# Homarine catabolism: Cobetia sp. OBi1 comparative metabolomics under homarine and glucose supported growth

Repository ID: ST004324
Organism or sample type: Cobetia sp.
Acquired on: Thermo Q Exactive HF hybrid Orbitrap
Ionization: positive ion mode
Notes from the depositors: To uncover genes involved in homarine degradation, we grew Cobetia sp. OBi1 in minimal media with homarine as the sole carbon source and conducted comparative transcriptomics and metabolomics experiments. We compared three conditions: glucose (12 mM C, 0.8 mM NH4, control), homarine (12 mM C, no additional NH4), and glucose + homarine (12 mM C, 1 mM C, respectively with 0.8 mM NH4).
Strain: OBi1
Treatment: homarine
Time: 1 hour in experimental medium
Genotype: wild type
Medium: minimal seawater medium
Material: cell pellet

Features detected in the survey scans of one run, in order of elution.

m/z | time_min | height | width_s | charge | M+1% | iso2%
532.440 | 1.49 | 1.5e4 | 6 | - | - | -
316.285 | 1.49 | 1.2e4 | 19 | - | - | -
338.057 | 1.51 | 5.4e4 | 87 | - | - | -
393.286 | 1.51 | 2.0e4 | 8 | - | - | -
169.086 | 1.51 | 1.9e4 | 8 | - | - | -
288.217 | 1.51 | 1.8e4 | 4 | - | - | -
356.243 | 1.51 | 1.1e4 | 4 | - | - | -
488.301 | 1.53 | 1.2e4 | 8 | - | - | -
355.103 | 1.53 | 8.1e3 | 7 | - | - | -
190.958 | 1.54 | 1.3e4 | 70 | - | - | -
330.264 | 1.54 | 1.2e4 | 86 | - | - | -
359.054 | 1.54 | 1.0e4 | 15 | - | - | -
150.092 | 1.54 | 9.5e3 | 20 | - | - | -
243.183 | 1.54 | 9.1e3 | 12 | - | - | -
227.445 | 1.54 | 8.8e3 | 35 | - | - | -
288.254 | 1.56 | 1.4e4 | 134 | - | - | -
348.202 | 1.56 | 1.1e4 | 9 | - | - | -
281.139 | 1.56 | 1.1e4 | 8 | - | - | -
408.223 | 1.58 | 6.7e4 | 8 | 1 | 23 | -
300.217 | 1.58 | 5.5e4 | 8 | 1 | 18 | -
380.192 | 1.58 | 3.1e4 | 7 | - | - | -
304.176 | 1.58 | 2.8e4 | 8 | - | - | -
272.186 | 1.58 | 2.7e4 | 7 | - | - | -
255.159 | 1.58 | 1.9e4 | 10 | - | - | -
269.211 | 1.58 | 1.1e4 | 6 | - | - | -
121.065 | 1.58 | 9.5e3 | 7 | - | - | -
189.135 | 1.58 | 8.0e3 | 9 | - | - | -
164.107 | 1.58 | 7.8e3 | 15 | - | - | -
387.181 | 1.60 | 7.8e4 | 12 | 1 | 24 | -
445.234 | 1.60 | 6.9e4 | 14 | 1 | 33 | -
119.086 | 1.60 | 3.0e4 | 11 | - | - | -
316.212 | 1.60 | 1.8e4 | 14 | - | - | -
332.280 | 1.60 | 1.1e4 | 10 | - | - | -
123.041 | 1.60 | 9.0e3 | 42 | - | - | -
117.139 | 1.60 | 8.8e3 | 6 | - | - | -
91.055 | 1.61 | 2.4e4 | 255 | - | - | -
308.170 | 1.61 | 2.0e4 | 9 | - | - | -
324.846 | 1.61 | 9.0e3 | 6 | - | - | -
336.202 | 1.63 | 2.4e4 | 12 | - | - | -
195.138 | 1.63 | 1.1e4 | 24 | - | - | -
171.138 | 1.65 | 1.4e4 | 57 | - | - | -
304.212 | 1.65 | 9.7e3 | 10 | - | - | -
445.166 | 1.65 | 8.7e3 | 10 | - | - | -
105.070 | 1.66 | 2.1e4 | 18 | - | - | -
239.129 | 1.66 | 1.4e4 | 11 | - | - | -
284.186 | 1.66 | 1.4e4 | 10 | - | - | -
95.050 | 1.66 | 1.3e4 | 19 | - | - | -
230.175 | 1.66 | 1.2e4 | 12 | - | - | -
362.218 | 1.66 | 1.1e4 | 63 | - | - | -
144.081 | 1.66 | 1.0e4 | 47 | - | - | -
552.871 | 1.66 | 9.8e3 | 39 | - | - | -
158.154 | 1.68 | 3.5e4 | 14 | - | - | -
163.075 | 1.68 | 2.5e4 | 11 | - | - | -
274.202 | 1.68 | 1.9e4 | 15 | - | - | -
101.060 | 1.68 | 1.8e4 | 16 | - | - | -
192.139 | 1.68 | 1.4e4 | 12 | - | - | -
202.144 | 1.68 | 1.2e4 | 18 | - | - | -
475.298 | 1.68 | 1.1e4 | 50 | - | - | -
172.170 | 1.68 | 1.0e4 | 10 | - | - | -
280.176 | 1.68 | 1.0e4 | 8 | - | - | -
225.149 | 1.68 | 9.0e3 | 6 | - | - | -
191.164 | 1.68 | 8.9e3 | 9 | - | - | -
137.096 | 1.68 | 8.7e3 | 13 | - | - | -
292.223 | 1.68 | 8.4e3 | 8 | - | - | -
360.203 | 1.70 | 2.1e4 | 8 | - | - | -
250.165 | 1.70 | 1.7e4 | 8 | - | - | -
262.165 | 1.70 | 1.5e4 | 14 | - | - | -
222.134 | 1.70 | 1.3e4 | 6 | - | - | -
205.107 | 1.70 | 1.3e4 | 7 | - | - | -
309.228 | 1.70 | 1.2e4 | 6 | - | - | -
236.142 | 1.70 | 9.5e3 | 6 | - | - | -
109.065 | 1.70 | 9.2e3 | 13 | - | - | -
320.207 | 1.70 | 9.0e3 | 8 | - | - | -
384.296 | 1.70 | 8.9e3 | 5 | - | - | -
288.181 | 1.70 | 8.7e3 | 8 | - | - | -
272.222 | 1.70 | 8.7e3 | 7 | - | - | -
139.076 | 1.70 | 8.3e3 | 8 | - | - | -
276.181 | 1.70 | 7.9e3 | 9 | - | - | -
217.107 | 1.71 | 2.2e4 | 8 | - | - | -
113.060 | 1.71 | 2.2e4 | 12 | - | - | -
207.159 | 1.71 | 1.3e4 | 6 | - | - | -
169.123 | 1.71 | 9.6e3 | 11 | - | - | -
141.091 | 1.71 | 9.4e3 | 17 | - | - | -
216.160 | 1.71 | 9.1e3 | 9 | - | - | -
84.045 | 1.71 | 8.8e3 | 20 | - | - | -
119.086 | 1.73 | 1.8e4 | 10 | - | - | -
290.196 | 1.73 | 1.5e4 | 37 | - | - | -
153.091 | 1.73 | 1.3e4 | 20 | - | - | -
105.034 | 1.73 | 1.1e4 | 10 | - | - | -
181.122 | 1.73 | 1.0e4 | 11 | - | - | -
258.207 | 1.73 | 9.5e3 | 8 | - | - | -
150.128 | 1.73 | 9.5e3 | 14 | - | - | -
236.150 | 1.73 | 8.2e3 | 4 | - | - | -
251.186 | 1.75 | 6.1e4 | 9 | - | - | -
109.102 | 1.75 | 2.1e4 | 30 | - | - | -
149.060 | 1.75 | 1.7e4 | 12 | - | - | -
183.138 | 1.75 | 1.5e4 | 11 | - | - | -
211.133 | 1.75 | 1.5e4 | 13 | - | - | -
121.102 | 1.75 | 1.4e4 | 37 | - | - | -
164.137 | 1.75 | 1.3e4 | 15 | - | - | -
245.187 | 1.75 | 1.2e4 | 9 | - | - | -
208.191 | 1.75 | 9.3e3 | 7 | - | - | -
256.155 | 1.75 | 9.2e3 | 7 | - | - | -
469.939 | 1.75 | 8.1e3 | 43 | - | - | -
299.111 | 1.77 | 4.1e4 | 7 | - | - | -
277.129 | 1.77 | 4.0e4 | 7 | - | - | -
123.081 | 1.77 | 2.8e4 | 17 | - | - | -
318.192 | 1.77 | 1.5e4 | 12 | - | - | -
306.192 | 1.77 | 1.1e4 | 21 | - | - | -
134.097 | 1.77 | 1.1e4 | 28 | - | - | -
335.182 | 1.77 | 9.4e3 | 5 | - | - | -
218.154 | 1.77 | 8.6e3 | 26 | - | - | -
164.107 | 1.77 | 8.4e3 | 5 | - | - | -
181.015 | 1.77 | 8.3e3 | 24 | - | - | -
111.081 | 1.78 | 1.4e4 | 72 | - | - | -
130.123 | 1.78 | 1.4e4 | 11 | - | - | -
364.197 | 1.78 | 1.3e4 | 5 | - | - | -
227.164 | 1.78 | 1.2e4 | 10 | - | - | -
209.154 | 1.78 | 1.0e4 | 20 | - | - | -
172.153 | 1.78 | 1.0e4 | 16 | - | - | -
564.360 | 1.78 | 9.4e3 | 6 | - | - | -
526.432 | 1.78 | 8.9e3 | 9 | - | - | -
168.139 | 1.78 | 8.8e3 | 25 | - | - | -
304.212 | 1.78 | 8.5e3 | 8 | - | - | -
246.170 | 1.80 | 2.0e4 | 20 | - | - | -
120.081 | 1.80 | 1.9e4 | 16 | - | - | -
149.118 | 1.80 | 1.6e4 | 10 | - | - | -
350.218 | 1.80 | 1.4e4 | 13 | - | - | -
305.244 | 1.80 | 1.1e4 | 5 | - | - | -
290.233 | 1.80 | 1.0e4 | 8 | - | - | -
199.144 | 1.80 | 9.1e3 | 18 | - | - | -
316.285 | 1.80 | 8.6e3 | 19 | - | - | -
174.185 | 1.80 | 8.1e3 | 23 | - | - | -
180.102 | 1.82 | 3.7e4 | 10 | - | - | -
476.307 | 1.82 | 3.4e4 | 10 | - | - | -
198.186 | 1.82 | 3.0e4 | 8 | - | - | -
260.186 | 1.82 | 2.8e4 | 8 | - | - | -
183.102 | 1.82 | 2.0e4 | 9 | - | - | -
266.173 | 1.82 | 1.6e4 | 5 | - | - | -
123.117 | 1.82 | 1.6e4 | 27 | - | - | -
520.333 | 1.82 | 1.5e4 | 10 | - | - | -
352.233 | 1.82 | 1.2e4 | 18 | - | - | -
140.986 | 1.82 | 9.4e3 | 14 | - | - | -
237.170 | 1.82 | 9.4e3 | 7 | - | - | -
218.139 | 1.82 | 8.2e3 | 4 | - | - | -
302.244 | 1.83 | 3.8e4 | 7 | - | - | -
140.082 | 1.83 | 3.1e4 | 5 | - | - | -
123.081 | 1.83 | 2.2e4 | 5 | - | - | -
216.196 | 1.83 | 1.3e4 | 7 | - | - | -
180.175 | 1.83 | 1.3e4 | 6 | - | - | -
274.165 | 1.83 | 9.9e3 | 6 | - | - | -
137.096 | 1.83 | 8.1e3 | 5 | - | - | -
432.281 | 1.85 | 6.6e4 | 10 | 1 | 26 | -
174.149 | 1.85 | 4.2e4 | 11 | - | - | -
73.066 | 1.85 | 1.2e4 | 24 | - | - | -
136.112 | 1.85 | 1.1e4 | 35 | - | - | -
139.112 | 1.85 | 9.4e3 | 28 | - | - | -
166.087 | 1.85 | 8.3e3 | 12 | - | - | -
182.118 | 1.85 | 8.0e3 | 14 | - | - | -
101.116 | 1.85 | 8.0e3 | 17 | - | - | -
210.170 | 1.87 | 2.7e4 | 7 | - | - | -
208.170 | 1.87 | 1.4e4 | 292 | - | - | -
286.157 | 1.87 | 1.1e4 | 12 | - | - | -
377.005 | 1.87 | 9.3e3 | 8 | - | - | -
186.149 | 1.87 | 7.9e3 | 22 | - | - | -
193.144 | 1.88 | 3.6e4 | 8 | - | - | -
164.074 | 1.88 | 1.6e4 | 7 | - | - | -
187.080 | 1.88 | 1.4e4 | 5 | - | - | -
238.202 | 1.88 | 1.3e4 | 7 | - | - | -
165.113 | 1.88 | 9.6e3 | 10 | - | - | -
388.255 | 1.90 | 7.7e4 | 10 | 1 | 19 | -
135.102 | 1.90 | 2.4e4 | 8 | - | - | -
231.171 | 1.90 | 1.7e4 | 8 | - | - | -
400.130 | 1.90 | 1.2e4 | 5 | - | - | -
447.348 | 1.90 | 1.1e4 | 18 | - | - | -
154.123 | 1.90 | 1.1e4 | 127 | - | - | -
443.032 | 1.90 | 1.1e4 | 34 | - | - | -
172.133 | 1.90 | 9.5e3 | 36 | - | - | -
185.185 | 1.90 | 8.3e3 | 13 | - | - | -
385.111 | 1.92 | 4.7e4 | 6 | - | - | -
383.103 | 1.92 | 4.1e4 | 8 | - | - | -
218.175 | 1.92 | 1.8e4 | 9 | - | - | -
150.092 | 1.92 | 1.1e4 | 37 | - | - | -
407.093 | 1.92 | 9.6e3 | 5 | - | - | -
184.133 | 1.92 | 8.2e3 | 9 | - | - | -
67.042 | 1.92 | 8.1e3 | 9 | - | - | -
327.201 | 1.94 | 1.7e4 | 7 | - | - | -
347.243 | 1.94 | 1.4e4 | 11 | - | - | -
371.327 | 1.94 | 9.6e3 | 7 | - | - | -
402.137 | 1.94 | 8.9e3 | 4 | - | - | -
320.207 | 1.94 | 8.4e3 | 19 | - | - | -
230.175 | 1.95 | 4.0e4 | 8 | - | - | -
212.165 | 1.95 | 3.7e4 | 8 | - | - | -
275.233 | 1.95 | 2.7e4 | 6 | - | - | -
219.113 | 1.95 | 2.0e4 | 11 | - | - | -
134.090 | 1.95 | 1.7e4 | 13 | - | - | -
202.087 | 1.95 | 1.0e4 | 9 | - | - | -
184.170 | 1.95 | 9.9e3 | 6 | - | - | -
291.273 | 1.95 | 9.8e3 | 113 | - | - | -
135.048 | 1.95 | 8.1e3 | 14 | - | - | -
429.016 | 1.95 | 7.9e3 | 6 | - | - | -
123.081 | 1.97 | 2.1e4 | 9 | - | - | -
394.238 | 1.97 | 1.2e4 | 5 | - | - | -
163.123 | 1.97 | 1.1e4 | 13 | - | - | -
202.144 | 1.97 | 9.2e3 | 11 | - | - | -
139.076 | 1.97 | 8.2e3 | 17 | - | - | -
343.130 | 1.99 | 4.7e4 | 9 | - | - | -
283.175 | 1.99 | 3.6e4 | 7 | - | - | -
343.296 | 1.99 | 3.0e4 | 89 | - | - | -
149.075 | 1.99 | 1.1e4 | 5 | - | - | -
135.097 | 1.99 | 1.0e4 | 12 | - | - | -
117.139 | 1.99 | 8.2e3 | 13 | - | - | -
196.155 | 1.99 | 8.2e3 | 5 | - | - | -
303.138 | 2.00 | 8.4e4 | 8 | 1 | 16 | -
379.202 | 2.00 | 2.6e4 | 9 | - | - | -
144.102 | 2.00 | 1.1e4 | 29 | - | - | -
209.139 | 2.00 | 9.9e3 | 6 | - | - | -
114.128 | 2.00 | 8.9e3 | 13 | - | - | -
336.326 | 2.00 | 8.3e3 | 37 | - | - | -
143.107 | 2.02 | 6.5e4 | 8 | - | - | -
192.160 | 2.04 | 4.8e4 | 8 | - | - | -
167.107 | 2.04 | 3.8e4 | 11 | - | - | -
125.096 | 2.04 | 2.4e4 | 10 | - | - | -
107.086 | 2.04 | 1.6e4 | 17 | - | - | -
137.060 | 2.04 | 8.5e3 | 6 | - | - | -
196.097 | 2.05 | 5.0e4 | 10 | - | - | -
248.186 | 2.05 | 4.7e4 | 9 | - | - | -
185.118 | 2.05 | 2.1e4 | 11 | - | - | -
130.065 | 2.05 | 1.2e4 | 24 | - | - | -
109.065 | 2.05 | 1.0e4 | 16 | - | - | -
85.065 | 2.05 | 9.4e3 | 6 | - | - | -
123.081 | 2.07 | 2.0e4 | 31 | - | - | -
469.939 | 2.09 | 1.2e4 | 22 | - | - | -
120.091 | 2.09 | 7.9e3 | 11 | - | - | -
126.128 | 2.11 | 1.1e4 | 28 | - | - | -
132.965 | 2.11 | 8.6e3 | 17 | - | - | -
100.040 | 2.12 | 1.1e4 | 173 | - | - | -
95.050 | 2.12 | 9.4e3 | 11 | - | - | -
170.154 | 2.12 | 9.3e3 | 4 | - | - | -
251.985 | 2.12 | 9.0e3 | 8 | - | - | -
198.149 | 2.14 | 4.0e4 | 8 | - | - | -
216.160 | 2.14 | 3.0e4 | 7 | - | - | -
261.218 | 2.14 | 2.3e4 | 4 | - | - | -
195.082 | 2.14 | 1.9e4 | 5 | - | - | -
296.141 | 2.14 | 1.7e4 | 11 | - | - | -
237.124 | 2.14 | 1.4e4 | 10 | - | - | -
185.185 | 2.14 | 9.4e3 | 11 | - | - | -
105.070 | 2.14 | 8.9e3 | 28 | - | - | -
240.232 | 2.14 | 8.2e3 | 13 | - | - | -
332.186 | 2.14 | 8.0e3 | 7 | - | - | -
164.136 | 2.14 | 7.9e3 | 12 | - | - | -
344.207 | 2.16 | 2.1e4 | 10 | - | - | -
148.061 | 2.16 | 1.3e4 | 6 | - | - | -
299.149 | 2.16 | 9.7e3 | 6 | - | - | -
139.076 | 2.16 | 8.4e3 | 9 | - | - | -
497.174 | 2.18 | 2.1e4 | 10 | - | - | -
177.112 | 2.18 | 9.6e3 | 4 | - | - | -
115.095 | 2.19 | 3.5e4 | 12 | - | - | -
240.181 | 2.19 | 3.3e4 | 7 | - | - | -
273.091 | 2.19 | 2.1e4 | 6 | - | - | -
255.091 | 2.19 | 1.3e4 | 5 | - | - | -
218.154 | 2.19 | 9.5e3 | 7 | - | - | -
218.212 | 2.19 | 9.5e3 | 12 | - | - | -
306.182 | 2.19 | 8.7e3 | 18 | - | - | -
136.022 | 2.19 | 7.9e3 | 12 | - | - | -
141.066 | 2.21 | 3.6e4 | 6 | - | - | -
165.114 | 2.21 | 1.1e4 | 21 | - | - | -
261.121 | 2.23 | 4.2e4 | 37 | - | - | -
142.086 | 2.23 | 3.3e4 | 10 | - | - | -
463.230 | 2.23 | 1.6e4 | 6 | - | - | -
85.040 | 2.23 | 1.3e4 | 23 | - | - | -
464.235 | 2.23 | 1.1e4 | 6 | - | - | -
139.095 | 2.23 | 9.0e3 | 19 | - | - | -
179.118 | 2.23 | 8.8e3 | 37 | - | - | -
181.026 | 2.24 | 5.4e4 | 6 | - | - | -
198.053 | 2.24 | 3.0e4 | 7 | - | - | -
229.065 | 2.24 | 2.2e4 | 5 | - | - | -
222.053 | 2.24 | 2.1e4 | 7 | - | - | -
226.084 | 2.24 | 1.8e4 | 6 | - | - | -
134.081 | 2.26 | 7.2e4 | 5 | - | - | -
147.055 | 2.26 | 6.0e4 | 8 | - | - | -
206.104 | 2.26 | 5.1e4 | 5 | - | - | -
124.076 | 2.26 | 4.8e4 | 8 | - | - | -
184.133 | 2.26 | 2.8e4 | 4 | - | - | -
315.158 | 2.26 | 2.7e4 | 6 | - | - | -
155.107 | 2.26 | 2.2e4 | 9 | - | - | -
256.166 | 2.26 | 2.1e4 | 24 | - | - | -
308.207 | 2.26 | 2.1e4 | 4 | - | - | -
229.155 | 2.26 | 2.0e4 | 9 | - | - | -
254.150 | 2.26 | 2.0e4 | 9 | - | - | -
280.176 | 2.26 | 1.9e4 | 4 | - | - | -
245.139 | 2.26 | 1.4e4 | 4 | - | - | -
316.285 | 2.26 | 1.4e4 | 7 | - | - | -
297.192 | 2.26 | 1.4e4 | 26 | - | - | -
232.155 | 2.26 | 1.2e4 | 7 | - | - | -
137.071 | 2.26 | 1.1e4 | 11 | - | - | -
440.153 | 2.26 | 1.1e4 | 4 | - | - | -
315.191 | 2.28 | 8.8e4 | 4 | - | - | -
267.146 | 2.28 | 8.5e4 | 5 | - | - | -
247.167 | 2.28 | 8.0e4 | 5 | - | - | -
233.186 | 2.28 | 7.5e4 | 4 | - | - | -
152.071 | 2.28 | 6.8e4 | 4 | - | - | -
699.326 | 2.28 | 5.2e4 | 6 | 1 | 35 | -
142.123 | 2.28 | 4.9e4 | 5 | - | - | -
328.165 | 2.28 | 4.5e4 | 4 | - | - | -
90.056 | 2.28 | 3.8e4 | 6 | - | - | -
193.103 | 2.28 | 3.7e4 | 3 | - | - | -
166.087 | 2.28 | 3.5e4 | 5 | - | - | -
213.074 | 2.28 | 3.5e4 | 5 | - | - | -
215.139 | 2.28 | 3.1e4 | 5 | - | - | -
116.071 | 2.28 | 3.0e4 | 11 | - | - | -
203.139 | 2.28 | 2.8e4 | 3 | - | - | -
89.060 | 2.28 | 2.8e4 | 5 | - | - | -
313.178 | 2.28 | 2.8e4 | 6 | - | - | -
134.090 | 2.28 | 2.7e4 | 3 | - | - | -
358.236 | 2.28 | 2.7e4 | 6 | - | - | -
652.272 | 2.28 | 2.5e4 | 6 | 1 | 67 | -
233.150 | 2.28 | 2.3e4 | 5 | - | - | -
187.144 | 2.28 | 2.2e4 | 5 | - | - | -
284.122 | 2.28 | 2.1e4 | 4 | - | - | -
259.075 | 2.28 | 1.9e4 | 12 | - | - | -
197.129 | 2.28 | 1.7e4 | 15 | - | - | -
228.123 | 2.28 | 1.7e4 | 4 | - | - | -
372.239 | 2.28 | 1.7e4 | 4 | - | - | -
286.128 | 2.28 | 1.6e4 | 6 | - | - | -
133.086 | 2.28 | 1.6e4 | 9 | - | - | -
231.080 | 2.28 | 1.6e4 | 9 | - | - | -
258.280 | 2.28 | 1.6e4 | 109 | - | - | -
227.139 | 2.28 | 1.5e4 | 12 | - | - | -
200.128 | 2.28 | 1.4e4 | 5 | - | - | -
249.135 | 2.28 | 1.3e4 | 4 | - | - | -
144.102 | 2.28 | 1.3e4 | 57 | - | - | -
139.087 | 2.28 | 1.3e4 | 29 | - | - | -
198.113 | 2.28 | 1.2e4 | 30 | - | - | -
211.108 | 2.28 | 1.2e4 | 13 | - | - | -
186.113 | 2.28 | 1.1e4 | 5 | - | - | -
182.118 | 2.28 | 9.7e3 | 33 | - | - | -
463.162 | 2.30 | 8.5e4 | 4 | - | - | -
676.250 | 2.30 | 7.4e4 | 8 | 1 | 41 | -
670.372 | 2.30 | 6.7e4 | 9 | 1 | 30 | -
459.149 | 2.30 | 6.1e4 | 4 | - | - | -
285.181 | 2.30 | 2.8e4 | 4 | - | - | -
154.086 | 2.30 | 2.2e4 | 10 | - | - | -
231.134 | 2.30 | 2.1e4 | 4 | - | - | -
330.264 | 2.30 | 2.0e4 | 9 | - | - | -
277.086 | 2.30 | 1.6e4 | 10 | - | - | -
172.097 | 2.30 | 1.3e4 | 22 | - | - | -
160.097 | 2.30 | 1.2e4 | 18 | - | - | -
227.431 | 2.30 | 8.5e3 | 58 | - | - | -
219.098 | 2.31 | 6.2e4 | 6 | - | - | -
647.297 | 2.31 | 3.4e4 | 9 | - | - | -
98.061 | 2.31 | 2.0e4 | 22 | - | - | -
123.041 | 2.31 | 1.6e4 | 30 | - | - | -
147.081 | 2.31 | 1.5e4 | 35 | - | - | -
202.217 | 2.31 | 1.4e4 | 206 | - | - | -
156.991 | 2.31 | 1.1e4 | 46 | - | - | -
299.067 | 2.31 | 8.5e3 | 4 | - | - | -
234.134 | 2.33 | 1.5e4 | 8 | - | - | -
455.163 | 2.33 | 1.2e4 | 10 | - | - | -
208.181 | 2.33 | 1.1e4 | 78 | - | - | -
158.081 | 2.33 | 7.9e3 | 12 | - | - | -
319.055 | 2.33 | 7.8e3 | 5 | - | - | -
193.095 | 2.35 | 1.8e4 | 29 | - | - | -
78.956 | 2.35 | 1.3e4 | 43 | - | - | -
127.073 | 2.37 | 8.6e4 | 210 | - | - | -
298.097 | 2.37 | 7.2e4 | 28 | 1 | 13 | -
230.248 | 2.37 | 6.9e4 | 164 | 1 | 19 | -
172.116 | 2.37 | 6.9e4 | 133 | - | - | -
198.124 | 2.37 | 1.3e4 | 54 | - | - | -
188.958 | 2.37 | 1.3e4 | 231 | - | - | -
135.048 | 2.37 | 1.2e4 | 63 | - | - | -
445.165 | 2.37 | 1.2e4 | 26 | - | - | -
148.097 | 2.37 | 1.1e4 | 12 | - | - | -
119.084 | 2.37 | 9.5e3 | 39 | - | - | -
256.059 | 2.37 | 9.1e3 | 12 | - | - | -
89.073 | 2.37 | 9.0e3 | 7 | - | - | -
181.109 | 2.37 | 8.7e3 | 14 | - | - | -
194.118 | 2.38 | 8.7e4 | 183 | - | - | -
354.052 | 2.38 | 4.1e4 | 153 | - | - | -
250.051 | 2.38 | 3.9e4 | 75 | - | - | -
139.018 | 2.38 | 2.6e4 | 33 | - | - | -
315.301 | 2.38 | 2.6e4 | 21 | - | - | -
181.015 | 2.38 | 8.9e3 | 96 | - | - | -
213.094 | 2.38 | 7.8e3 | 17 | - | - | -
128.954 | 2.40 | 5.1e4 | 37 | - | - | -
207.018 | 2.40 | 9.7e3 | 19 | - | - | -
148.035 | 2.40 | 8.6e3 | 12 | - | - | -
251.985 | 2.42 | 8.4e3 | 49 | - | - | -
278.904 | 2.42 | 8.3e3 | 26 | - | - | -
399.110 | 2.45 | 2.3e4 | 150 | - | - | -
219.899 | 2.45 | 1.1e4 | 59 | - | - | -
224.100 | 2.45 | 8.5e3 | 11 | - | - | -
159.169 | 2.45 | 7.9e3 | 8 | - | - | -
162.009 | 2.47 | 5.7e4 | 243 | - | - | -
237.912 | 2.47 | 4.3e4 | 114 | - | - | -
252.940 | 2.47 | 2.2e4 | 68 | - | - | -
166.059 | 2.47 | 1.5e4 | 73 | - | - | -
145.979 | 2.47 | 1.3e4 | 188 | - | - | -
429.017 | 2.47 | 1.1e4 | 94 | - | - | -
101.060 | 2.47 | 9.5e3 | 16 | - | - | -
